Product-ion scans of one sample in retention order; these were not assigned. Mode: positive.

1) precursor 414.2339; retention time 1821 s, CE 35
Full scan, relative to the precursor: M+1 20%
244.1197 = 999

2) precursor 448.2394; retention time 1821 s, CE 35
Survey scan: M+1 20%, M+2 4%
194.9875 = 56; 212.0414 = 25; 213.0185 = 23; 230.0391 = 663; 317.2075 = 136; 412.2116 = 66; 413.3111 = 41; 430.2643 = 999;
431.2705 = 88; 438.5341 = 41

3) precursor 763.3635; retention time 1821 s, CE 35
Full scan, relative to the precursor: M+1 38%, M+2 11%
339.0400 = 37; 357.2954 = 112; 370.3189 = 55; 371.2822 = 70; 388.2804 = 155; 389.1758 = 269; 407.2617 = 192; 449.2308 = 35;
467.3215 = 336; 468.3845 = 212; 485.3432 = 999; 488.5053 = 84; 501.4283 = 54; 517.3646 = 48; 529.3190 = 35; 535.3263 = 644;
540.4908 = 42; 580.3895 = 121; 581.3848 = 79; 598.6255 = 372; 599.4840 = 710; 616.3162 = 825; 631.3914 = 48; 648.4542 = 831;
727.3868 = 38; 728.4523 = 93; 745.3952 = 164; 746.4896 = 452

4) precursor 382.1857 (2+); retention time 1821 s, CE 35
148.0181 = 71; 201.1351 = 301; 202.1299 = 23; 228.9674 = 370; 279.0777 = 32; 294.6826 = 26; 359.1585 = 33; 364.7790 = 35;
373.3616 = 254; 485.4807 = 26; 517.3196 = 21; 535.3320 = 999; 536.3762 = 212; 598.2221 = 30; 599.4164 = 50; 616.3379 = 341;
617.3832 = 92

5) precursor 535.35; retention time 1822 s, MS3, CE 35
166.9726 = 41; 205.0266 = 23; 215.0651 = 29; 222.2572 = 59; 239.0916 = 249; 240.2004 = 129; 242.0440 = 84; 243.0487 = 92;
257.1260 = 148; 260.0513 = 138; 342.3977 = 25; 352.6895 = 27; 370.3683 = 135; 371.2532 = 189; 372.2018 = 76; 388.2980 = 261;
389.2709 = 999; 390.2559 = 194; 406.0948 = 26; 407.2343 = 367; 500.1210 = 114; 501.2889 = 34; 517.3597 = 234; 518.3075 = 369

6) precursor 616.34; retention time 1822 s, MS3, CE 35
388.3213 = 164; 467.3156 = 26; 470.2116 = 24; 488.3802 = 61; 531.3450 = 29; 580.4278 = 29; 581.4324 = 44; 598.3298 = 265;
599.3745 = 999

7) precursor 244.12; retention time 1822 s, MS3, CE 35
129.9636 = 130; 146.9508 = 999; 198.0591 = 24; 226.0694 = 74; 227.0488 = 952

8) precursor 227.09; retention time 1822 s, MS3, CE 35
70.0127 = 999; 209.2280 = 330

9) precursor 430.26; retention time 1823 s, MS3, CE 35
168.9418 = 94; 195.1005 = 42; 201.1542 = 60; 212.0999 = 39; 213.0930 = 500; 219.2128 = 22; 230.1695 = 883; 238.1972 = 61;
255.2576 = 28; 269.1934 = 112; 281.3763 = 48; 282.2112 = 627; 299.1980 = 999; 317.4423 = 38; 368.6339 = 34; 369.2573 = 115;
370.0216 = 40; 386.2577 = 59; 394.1111 = 28; 395.2305 = 136; 412.4296 = 517; 413.3170 = 925

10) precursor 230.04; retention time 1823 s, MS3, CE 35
73.8496 = 110; 83.9575 = 33; 119.0128 = 104; 186.1102 = 74; 195.0529 = 394; 202.1410 = 36; 212.0325 = 999; 213.1111 = 833

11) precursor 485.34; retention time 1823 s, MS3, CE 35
222.1851 = 80; 239.1561 = 30; 240.4075 = 44; 252.3894 = 42; 257.3484 = 21; 285.2610 = 29; 294.4498 = 36; 317.9420 = 26;
339.2439 = 52; 353.1855 = 28; 370.3514 = 158; 398.3779 = 44; 423.5581 = 27; 424.2448 = 30; 450.4834 = 86; 451.4754 = 34;
457.5421 = 24; 467.3615 = 395; 468.3781 = 999

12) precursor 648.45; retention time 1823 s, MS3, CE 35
214.1986 = 103; 242.0462 = 371; 268.3101 = 78; 285.3355 = 125; 326.3268 = 40; 352.1343 = 156; 353.3122 = 60; 370.3870 = 527;
373.0585 = 85; 389.2402 = 909; 390.1467 = 279; 398.1995 = 46; 399.1516 = 55; 407.1802 = 540; 416.1726 = 266; 425.3716 = 80;
456.5131 = 53; 466.4257 = 110; 473.5098 = 67; 483.1113 = 116; 484.0998 = 127; 501.3619 = 999; 535.4387 = 92; 545.6478 = 76;
578.0847 = 78; 613.5207 = 45; 630.4315 = 253; 631.3539 = 336

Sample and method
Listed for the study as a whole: food metagenome, blank sample
Instrument: LTQ-FT (Thermo Fisher Scientific)
Sample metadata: organism: food metagenome; food: Cheeses (processed)
Project: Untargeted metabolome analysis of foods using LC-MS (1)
